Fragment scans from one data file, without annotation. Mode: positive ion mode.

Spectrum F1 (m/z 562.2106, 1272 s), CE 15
#m/z;intensidad
521.1833;999
562.2104;376
539.1931;105
405.1719;100
503.1737;83
435.1836;78
433.1676;64
351.2537;62
381.1719;50
417.1713;45
437.1613;40
386.3268;40
423.1834;39
493.1898;38
368.3151;38
459.1853;29
328.0443;28
503.0676;27

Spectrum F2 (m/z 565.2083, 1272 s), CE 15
#m/z;intensidad
565.2048;999
524.1819;876
542.1938;279
454.1767;219
450.1812;124
506.1712;120
436.1647;113
173.0780;94
408.1746;91
426.1815;79
496.1891;70
456.1921;68
524.0699;60
274.9850;58
438.1835;58
462.1847;52
466.1774;47
404.1802;45

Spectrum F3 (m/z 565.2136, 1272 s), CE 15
#m/z;intensidad
542.1938;999
524.1837;672
478.1774;338
275.0188;268
233.0085;229
541.2316;130
505.2211;129
389.2682;128
463.2005;82
523.2232;78
541.1901;71
214.9973;62
389.2281;58
351.6999;56
106.0385;54
118.1496;50
196.0715;49
184.9491;48

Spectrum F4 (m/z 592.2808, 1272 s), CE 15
#m/z;intensidad
569.2648;999
204.0871;559
551.2544;449
509.2422;329
491.2336;208
587.2761;203
463.2380;88
186.0768;70
533.2429;66
592.2789;65
569.2150;55
389.2691;48
551.2094;46
532.2623;41
481.2462;39
277.0037;38
530.6201;35
293.7484;35

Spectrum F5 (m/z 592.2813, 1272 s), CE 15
#m/z;intensidad
569.2639;999
204.0871;439
551.2540;418
509.2422;277
491.2323;233
587.2730;161
463.2377;89
532.2580;63
416.3075;63
481.2487;61
186.0762;59
494.2257;46
389.2702;39
199.0216;37
271.9081;37
592.2747;37
379.1570;36
559.1937;36

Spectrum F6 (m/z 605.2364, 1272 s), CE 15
#m/z;intensidad
541.1938;999
523.1827;605
564.2067;457
301.1549;229
564.2487;150
582.2591;135
272.0445;107
582.2155;102
314.0530;79
585.2683;76
447.2470;68
429.6576;63
575.9874;63
296.3239;63
398.0006;60
276.1244;59
345.2740;57
272.9690;57

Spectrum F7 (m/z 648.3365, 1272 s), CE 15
#m/z;intensidad
472.3040;999
648.3360;632
114.0665;22

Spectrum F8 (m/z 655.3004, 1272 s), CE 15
#m/z;intensidad
655.2997;999
173.0785;135
369.9760;74
453.0052;67
468.0558;64
242.9374;59
352.3220;48

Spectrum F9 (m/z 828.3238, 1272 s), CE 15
#m/z;intensidad
523.2484;999
652.2908;372
577.2568;95
506.2208;73
420.2212;68
345.2067;44
505.2372;31
699.2787;24
496.2405;21
384.6937;20
553.2203;20
278.9887;20
156.1707;20

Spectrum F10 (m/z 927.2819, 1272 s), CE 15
#m/z;intensidad
575.2167;999
178.2276;110
483.1207;55
531.2307;52
593.2298;49
386.8439;43
614.4948;36
242.9265;35
365.7085;35
554.7316;33
114.9464;27
177.0561;25
602.3987;23
54.9753;21
420.9690;20

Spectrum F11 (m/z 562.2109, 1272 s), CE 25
#m/z;intensidad
405.1724;999
521.1834;798
433.1672;506
435.1822;352
423.1829;314
417.1727;277
381.1721;265
503.1730;264
345.1514;240
437.1628;191
447.1833;175
248.9692;165
363.1624;148
461.1637;146
463.1778;144
387.1618;141
401.1782;136
255.2101;128

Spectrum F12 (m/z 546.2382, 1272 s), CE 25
#m/z;intensidad
463.2000;999
435.2050;598
541.2333;316
505.2115;198
523.2224;194
445.1916;165
232.9971;157
419.2123;136
481.2124;133
370.3006;132
214.9869;111
186.9916;96
486.2163;85
445.0798;85
417.1967;84
458.2219;83
449.2206;81
477.2162;80

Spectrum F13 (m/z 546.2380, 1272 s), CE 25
#m/z;intensidad
463.2002;999
435.2056;520
505.2105;278
445.1898;266
370.3007;248
214.9864;195
369.2980;188
417.1947;185
523.2194;182
186.9917;157
541.2318;157
232.9968;140
407.2108;134
419.2107;130
481.2110;120
486.2169;99
477.2183;79
453.2160;75

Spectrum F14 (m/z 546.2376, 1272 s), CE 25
#m/z;intensidad
463.2003;999
435.2053;627
505.2115;261
445.1883;207
214.9863;155
232.9969;148
417.1954;125
481.2109;121
523.2214;118
370.2998;115
186.9913;104
541.2325;103
369.2979;100
449.2201;89
419.2103;82
486.2158;73
407.2107;68
445.0768;59

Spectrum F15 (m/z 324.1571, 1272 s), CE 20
#m/z;intensidad
324.1572;999
278.0997;19
301.1113;8
278.1752;6
177.1276;6

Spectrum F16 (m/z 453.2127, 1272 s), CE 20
#m/z;intensidad
453.2108;999
277.1784;337
178.2265;110
277.2167;60
412.1356;57
446.1071;50
333.2936;46
355.2595;45
405.2996;45
53.0708;44
124.9442;44
97.9623;40
243.2973;27
71.9137;25
65.8939;25
125.0231;24

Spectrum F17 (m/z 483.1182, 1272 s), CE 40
#m/z;intensidad
281.1064;999
263.0958;292
299.1169;264
304.1224;90
325.0963;78
343.1068;56
255.1271;39
237.1165;30
322.1329;22
227.0957;22

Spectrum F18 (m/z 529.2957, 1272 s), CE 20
#m/z;intensidad
529.2960;999
307.1910;62
241.0652;61
506.2175;51
231.7783;50
194.8671;44
103.8665;43
451.4377;42
273.2215;42
483.0360;40
488.2083;40
296.0462;40
181.0168;39
218.9909;39
153.0164;37
202.9850;36
281.9334;35
505.4533;27

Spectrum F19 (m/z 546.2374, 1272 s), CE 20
#m/z;intensidad
463.2002;999
541.2316;586
505.2106;539
435.2042;333
523.2195;324
370.3005;190
481.2102;160
214.9860;156
445.1902;137
449.2204;126
369.2979;110
232.9961;104
445.0778;90
486.2167;82
419.2105;78
546.2355;69
407.2089;66
477.2170;66

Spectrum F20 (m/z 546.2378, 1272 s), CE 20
#m/z;intensidad
541.2323;999
523.2214;992
463.2003;805
370.3015;376
505.2111;357
435.2054;317
369.2978;203
445.1922;187
477.2168;181
546.2368;161
407.2104;102
417.1935;101
232.9965;100
214.9863;96
186.9911;83
459.2064;79
419.2101;77
352.1427;64

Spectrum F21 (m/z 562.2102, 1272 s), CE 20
#m/z;intensidad
521.1823;999
405.1730;294
435.1820;218
433.1664;168
562.2092;164
503.1732;163
437.1623;142
493.1892;124
423.1839;117
539.1959;107
381.1700;95
363.1636;88
447.1807;81
417.1714;68
463.1779;66
289.2197;65
298.2705;62
190.8875;61

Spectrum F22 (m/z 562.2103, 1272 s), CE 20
#m/z;intensidad
521.1842;999
405.1730;435
433.1671;298
435.1823;258
562.2101;184
437.1619;160
423.1833;150
503.1739;143
417.1737;116
503.0629;92
386.3268;76
381.1712;76
419.1500;69
445.1691;69
447.1848;66
490.8349;64
542.1013;62
157.9252;62

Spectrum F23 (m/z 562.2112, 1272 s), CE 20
#m/z;intensidad
521.1831;999
405.1721;333
423.1833;192
503.1728;173
435.1826;161
562.2104;161
437.1620;158
433.1667;155
417.1734;102
493.1875;100
351.2532;93
381.1716;93
539.1948;74
451.1779;72
267.1591;66
386.2643;49
447.1831;48
333.0335;47

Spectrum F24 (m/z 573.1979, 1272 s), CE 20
#m/z;intensidad
573.1979;999
89.0596;55
282.9737;51
158.1167;32
240.9631;28
260.8635;28
277.2090;27
315.1608;27
524.3826;27
186.1125;27
142.1400;26
129.1273;26
101.9967;25
265.0099;25
137.1180;24
269.3188;24
377.9507;23
269.8163;19

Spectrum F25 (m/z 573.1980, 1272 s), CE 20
#m/z;intensidad
573.1989;999
89.0599;88
457.2632;68
476.9084;68
327.1819;67
139.0758;66
387.0505;64
132.0396;64
276.9451;63
292.8857;62
206.1940;61
103.9545;59
314.3338;58
348.9003;58
81.0816;57
133.8968;55
309.8963;55
76.1022;50

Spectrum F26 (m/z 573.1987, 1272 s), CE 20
#m/z;intensidad
573.1987;999
240.9632;54
397.2005;43
545.2007;41
282.9737;37
89.0598;35
379.2998;32
351.2877;29
166.8528;27
327.0534;27
158.1183;26
444.2766;26
395.9451;26
154.1683;26
363.2079;25
183.1140;25
325.0703;23
83.8937;18

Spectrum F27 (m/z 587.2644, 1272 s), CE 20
#m/z;intensidad
541.2322;999
564.2480;520
463.2003;298
523.2220;283
505.2112;241
486.2164;162
232.9972;95
546.2377;87
481.2112;86
587.2628;80
435.2048;76
477.2178;75
559.2424;52
449.2227;35
256.0133;28
458.2216;28
437.2209;21

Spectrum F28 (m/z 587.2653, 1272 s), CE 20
#m/z;intensidad
541.2333;999
523.2225;492
463.2012;453
505.2120;364
564.2482;245
546.2374;115
445.1921;82
435.2068;80
178.2253;77
477.2175;66
481.2115;55
181.8912;51
132.9416;48
133.0864;47
547.8388;46
376.0541;46
487.6812;44
148.1684;44

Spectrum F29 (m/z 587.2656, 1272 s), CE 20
#m/z;intensidad
541.2330;999
523.2226;560
463.2013;437
505.2114;359
564.2474;171
435.2063;107
546.2397;85
477.2167;76
481.2128;71
214.9863;62
121.9565;42
439.9728;41
277.7494;41
548.4431;40
411.4280;40
445.1924;40
161.8037;40
315.1131;39

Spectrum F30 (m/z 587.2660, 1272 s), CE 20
#m/z;intensidad
541.2327;999
523.2217;627
463.2007;483
505.2114;420
564.2498;323
435.2063;140
546.2395;131
445.1909;77
214.9866;75
481.2130;64
450.5497;59
489.2309;59
297.1647;53
206.9059;52
429.1498;51
218.0615;50
138.0186;49
63.9593;49

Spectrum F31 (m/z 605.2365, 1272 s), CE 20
#m/z;intensidad
541.1934;999
523.1831;674
272.0442;280
477.1790;153
564.2088;129
254.0333;117
564.2495;87
314.0540;85
301.1536;82
273.0472;81
230.0327;70
429.2606;55
212.0225;51
479.1907;44
582.2580;43
255.0371;38
574.0048;34
449.1827;34

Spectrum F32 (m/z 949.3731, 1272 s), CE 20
#m/z;intensidad
483.1174;999
423.0965;566
501.1274;398
465.1070;360
367.1062;357
441.1084;175
409.1167;134
349.0962;77
385.1171;65
525.1271;58
659.1525;51
379.1065;50
425.1109;48
483.1921;45
320.1892;43
407.0998;42
381.0842;42
244.1608;42

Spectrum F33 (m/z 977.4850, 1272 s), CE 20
#m/z;intensidad
511.2278;999
255.2102;32
489.2462;31
753.5719;20
273.2206;20

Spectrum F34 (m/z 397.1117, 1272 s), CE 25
#m/z;intensidad
221.0790;999
351.1711;508
190.0868;119
195.0773;28
178.2251;27

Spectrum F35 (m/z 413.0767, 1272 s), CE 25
#m/z;intensidad
255.0547;999
273.0652;217
237.0437;188
297.0651;141
325.0596;57
353.0543;55
130.0652;36
237.1855;33
269.0705;25
370.9299;22
352.9189;21
278.0709;21

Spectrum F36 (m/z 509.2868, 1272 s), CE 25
#m/z;intensidad
333.2046;999
333.2411;771
333.1265;354
61.0399;270
431.2433;214
315.2318;184
255.2106;182
332.1238;166
191.1067;163
447.2423;137
209.1171;126
221.0033;124
351.1478;113
429.2325;84
114.0663;77
332.2219;63
395.1676;63
315.1251;55

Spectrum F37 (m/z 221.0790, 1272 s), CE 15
#m/z;intensidad
105.0331;999
190.9847;276
57.0703;270
98.9750;199
127.1110;169
161.1313;138
180.0640;120
172.9746;119
116.9852;99
119.0848;75
203.1414;72
208.9950;71
175.1103;54
109.1007;52
93.0695;43
105.0694;38
133.1003;32
107.0851;32

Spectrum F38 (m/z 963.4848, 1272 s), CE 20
#m/z;intensidad
489.2462;999
497.2288;498
497.7299;323
490.2496;217
313.2139;209
199.0217;157
273.2215;75
255.2106;50
295.2026;47
498.2323;38
178.2266;36
314.2168;34
488.2234;29
488.7252;22
361.1168;21
864.5762;20
543.8014;20

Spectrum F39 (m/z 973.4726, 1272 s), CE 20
#m/z;intensidad
489.2467;999
490.2503;286
178.2265;139
313.2150;133
273.2217;130
255.2116;114
506.2170;93
506.7182;82
507.2190;75
524.2256;66
507.1738;63
199.0219;54
291.2316;45
496.9791;40
505.7155;40
642.1945;40
342.8665;38
525.2238;38

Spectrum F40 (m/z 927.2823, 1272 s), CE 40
#m/z;intensidad
281.1065;999
263.0959;364
299.1170;187
325.0963;106
304.1227;84
343.1071;41
322.1318;28
700.9710;20

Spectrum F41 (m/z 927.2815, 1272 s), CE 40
#m/z;intensidad
281.1065;999
263.0958;299
299.1168;242
325.0960;99
304.1224;60
343.1068;50
367.1079;26
295.1215;21

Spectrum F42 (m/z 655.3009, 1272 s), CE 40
#m/z;intensidad
189.0435;999
207.0540;904
263.0439;694
163.0277;174
249.0642;159
235.0483;126
173.0784;124
277.0600;94
178.2243;92
305.0541;83
301.0591;65
261.0648;48
230.0703;43
145.0173;39
119.0015;37
168.1886;35
205.0378;35
504.9703;32

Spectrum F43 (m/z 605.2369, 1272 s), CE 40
#m/z;intensidad
301.1543;999
447.2408;330
363.1466;231
407.1717;203
477.1790;154
389.1616;132
429.2313;119
118.9714;118
244.0489;115
365.1601;112
230.0334;107
212.0233;100
174.0437;91
465.2512;86
437.1834;83
345.1357;83
204.9640;82
255.2100;82

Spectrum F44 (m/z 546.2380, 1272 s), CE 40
#m/z;intensidad
435.2055;999
417.1943;281
419.2106;276
162.9917;267
144.9808;254
186.9918;201
463.1998;199
407.2101;186
158.9967;177
453.2166;161
116.9857;118
98.9754;114
128.9859;107
389.2003;105
232.9965;92
146.9963;85
190.9861;83
377.2003;76

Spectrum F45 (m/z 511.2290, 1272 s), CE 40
#m/z;intensidad
511.2279;999
335.2194;193
118.9719;129
104.9925;128
62.9817;98
178.9926;95
317.1212;76
355.1123;69
335.0842;62
493.2174;58
221.0030;58
353.2062;45
214.9647;34
147.9579;33
353.1635;31
394.6821;30
480.2699;30
65.8966;28

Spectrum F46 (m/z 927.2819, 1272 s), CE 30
#m/z;intensidad
281.1066;999
325.0963;438
487.2376;331
263.0963;321
343.1069;308
299.1178;220
531.2288;217
367.1066;110
575.2179;107
304.1226;85
307.0859;68
505.8110;43
260.9356;43
358.9934;43
77.9561;42
244.7248;41
418.9051;41
429.6887;41

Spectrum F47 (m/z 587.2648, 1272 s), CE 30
#m/z;intensidad
463.2003;999
541.2318;526
435.2053;451
523.2214;332
445.1903;209
419.2104;200
407.2095;155
477.2159;138
505.2101;136
481.2118;130
417.1962;91
170.9964;90
178.2136;88
232.9969;86
453.2160;84
411.2499;83
214.9863;82
186.9910;70

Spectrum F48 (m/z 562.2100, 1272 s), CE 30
#m/z;intensidad
405.1718;999
433.1671;455
345.1514;447
521.1826;285
417.1732;278
423.1826;257
435.1823;256
387.1610;256
363.1621;220
255.2104;195
248.9687;194
401.1776;175
437.1617;169
451.1786;156
381.1723;153
399.1631;133
447.1817;132
503.1722;110

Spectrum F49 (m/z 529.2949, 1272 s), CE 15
#m/z;intensidad
529.2948;999
307.1906;18
506.2149;12
61.0398;9
353.2684;7
255.2110;6
273.2215;6

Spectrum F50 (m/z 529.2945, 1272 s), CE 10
#m/z;intensidad
529.2945;999
506.2145;11

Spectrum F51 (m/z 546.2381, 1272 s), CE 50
#m/z;intensidad
144.9809;999
162.9915;777
435.2053;512
98.9755;398
128.9860;370
116.9861;359
126.9704;306
417.1950;242
146.9965;238
110.9755;200
158.9966;194
389.2002;176
419.2103;170
134.9965;150
377.2001;140
190.9864;140
407.2104;139
56.9649;115

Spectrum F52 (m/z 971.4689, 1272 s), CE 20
#m/z;intensidad
541.2327;999
523.2223;950
505.2117;809
565.2329;662
579.2120;608
621.2225;458
463.2012;264
681.2437;243
391.0189;191
273.2219;189
593.2273;189
255.2112;164
477.2167;163
564.2483;145
330.9978;145
349.0083;142
551.2177;116
546.2385;102

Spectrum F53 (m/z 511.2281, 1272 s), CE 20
#m/z;intensidad
511.2277;999
335.2197;119
255.2106;20
273.2213;5

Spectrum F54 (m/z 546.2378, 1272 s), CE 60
#m/z;intensidad
144.9809;999
162.9915;782
98.9755;431
116.9861;407
128.9860;366
126.9704;299
146.9966;234
56.9649;230
110.9755;183
84.9599;155
134.9966;149
158.9964;121
347.1891;111
365.2002;94
167.9968;89
190.9864;71
377.2003;69
435.2058;55

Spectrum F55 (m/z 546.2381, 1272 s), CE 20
#m/z;intensidad
463.2009;999
541.2326;489
505.2114;436
523.2221;356
435.2059;338
481.2114;158
232.9972;139
445.1903;134
214.9866;131
477.2164;87
449.2216;77
486.2168;71
417.1955;67
186.9916;65
419.2108;61
407.2110;56
487.2008;45
453.2164;44

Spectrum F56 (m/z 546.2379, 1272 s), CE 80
#m/z;intensidad
56.9650;999
144.9809;688
162.9914;667
116.9860;543
98.9755;525
128.9860;449
84.9598;447
146.9965;336
134.9965;230
110.9754;219
126.9704;215
115.9779;122
102.9702;117
347.1896;89
365.1996;88
97.9674;83
133.9884;65
120.9807;64

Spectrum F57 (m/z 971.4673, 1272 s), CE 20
#m/z;intensidad
681.2434;999
505.2113;937
391.0187;641
523.2219;561
541.2326;390
565.2319;359
330.9978;301
621.2222;238
463.2006;176
349.0084;167
204.0867;159
663.2330;126
373.0088;122
547.2223;120
487.2013;107
603.2115;101
579.2119;81
275.0080;73

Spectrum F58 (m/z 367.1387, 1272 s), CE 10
#m/z;intensidad
367.1387;999
209.1173;80
193.1223;10
349.2007;5

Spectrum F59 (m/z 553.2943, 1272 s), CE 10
#m/z;intensidad
553.2946;999

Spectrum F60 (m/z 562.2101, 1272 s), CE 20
#m/z;intensidad
521.1833;999
405.1722;323
435.1830;215
433.1665;210
562.2097;156
503.1726;149
423.1824;111
437.1618;110
381.1720;103
417.1723;102
493.1881;100
539.1939;78
447.1824;77
451.1777;64
363.1614;47
463.1783;39
419.1515;39
345.1510;35

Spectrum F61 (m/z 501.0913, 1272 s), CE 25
#m/z;intensidad
281.0687;999
385.0799;566
299.0792;410
325.1690;374
323.0789;233
282.0767;170
341.0896;151
501.0916;140
439.0904;130
343.1798;112
327.0744;112
415.0904;108
397.0794;100
176.9695;98
353.0902;97
325.0586;97
279.0532;95
337.0591;78

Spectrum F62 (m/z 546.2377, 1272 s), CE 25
#m/z;intensidad
463.2004;999
435.2055;630
541.2320;467
523.2213;336
505.2107;263
419.2102;240
445.1895;205
370.3010;186
417.1946;179
481.2107;155
407.2110;153
477.2156;129
214.9862;102
170.9963;89
186.9913;89
232.9970;87
369.2972;72
449.2215;33

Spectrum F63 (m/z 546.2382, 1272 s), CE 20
#m/z;intensidad
463.2007;999
541.2324;466
505.2112;398
523.2219;339
435.2062;320
214.9865;129
481.2106;124
232.9969;115
445.1906;114
445.0789;84
417.1963;82
449.2201;77
407.2105;73
477.2168;68
419.2114;65
486.2160;64
186.9912;56
487.2018;55

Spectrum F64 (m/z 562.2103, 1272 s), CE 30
#m/z;intensidad
405.1722;999
433.1670;515
345.1512;509
417.1724;323
387.1614;292
423.1828;280
255.2109;236
521.1835;235
248.9694;227
401.1775;184
435.1826;179
363.1618;165
381.1726;159
399.1615;156
503.1724;126
437.1625;124
451.1780;124
447.1828;87

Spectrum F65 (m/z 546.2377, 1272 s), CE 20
#m/z;intensidad
463.2008;999
541.2324;634
505.2114;424
486.2166;371
481.2112;313
435.2057;309
523.2219;288
232.9972;254
458.2218;146
477.2161;128
453.2163;120
546.2388;114
449.2218;104
256.0130;80
205.0022;74
445.1908;63
528.2272;53
251.0076;50

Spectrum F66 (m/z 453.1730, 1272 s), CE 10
#m/z;intensidad
453.1728;999
277.1401;94
429.2308;25
217.0306;19
276.1644;12
430.2342;10
259.1295;9
278.1433;8
411.2207;5
259.1897;5

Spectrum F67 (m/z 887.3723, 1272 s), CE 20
#m/z;intensidad
421.1169;999
361.0959;296
439.1275;125
363.1114;120
579.2110;119
403.1063;88
373.0961;61
317.1059;60
379.1060;43
359.1164;36
523.2204;36
505.2115;35
319.0856;30
462.1427;28
333.1008;24
541.2323;24
347.1156;23
463.1273;21

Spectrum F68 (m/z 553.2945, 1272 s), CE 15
#m/z;intensidad
553.2946;999
331.1904;29
130.0863;6
85.0285;6

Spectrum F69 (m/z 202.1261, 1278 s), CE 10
#m/z;intensidad
160.9646;999
178.9752;286
202.1256;233
125.0963;120
132.9697;115
179.0005;97
116.9748;80
178.9609;72
160.9893;36
184.0278;24
156.1382;24

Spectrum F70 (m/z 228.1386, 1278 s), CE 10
#m/z;intensidad
228.1383;999
193.1589;24
175.1482;24
211.1691;19
200.0146;18
186.9568;13
186.9814;13
97.1012;5

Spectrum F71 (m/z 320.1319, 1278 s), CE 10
#m/z;intensidad
320.1321;999
303.1631;196
235.0429;90
297.1379;45
302.1823;40
302.2206;40
199.1695;31
279.1046;29
181.1591;23
297.1741;20
297.1161;20
297.0788;18
187.0398;16
163.1484;13
274.1860;13
188.0469;12
250.9214;11
122.9381;11

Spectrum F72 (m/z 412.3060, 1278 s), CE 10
#m/z;intensidad
359.2582;999
412.3091;601
341.2477;494
389.1997;373
377.2689;292
407.2096;171
371.1902;93
178.2248;64
273.2220;58
394.2324;46
359.2847;40
60.0824;40
60.9730;39
383.6740;39
337.2530;38
161.0855;38
134.0368;38
384.8447;37

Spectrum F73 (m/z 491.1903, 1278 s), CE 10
#m/z;intensidad
468.1733;999
450.1626;728
486.1843;450
445.1583;340
427.1469;205
491.1905;124
473.2975;93
195.9592;80
255.2113;56
409.1378;50
315.1964;47
177.7896;40
473.2150;38
310.3062;38
445.2103;37
268.2764;35
474.7851;35
455.1601;34

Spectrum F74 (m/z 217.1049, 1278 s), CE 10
#m/z;intensidad
217.1049;999
217.1588;9

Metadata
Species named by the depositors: Homo sapiens
Title: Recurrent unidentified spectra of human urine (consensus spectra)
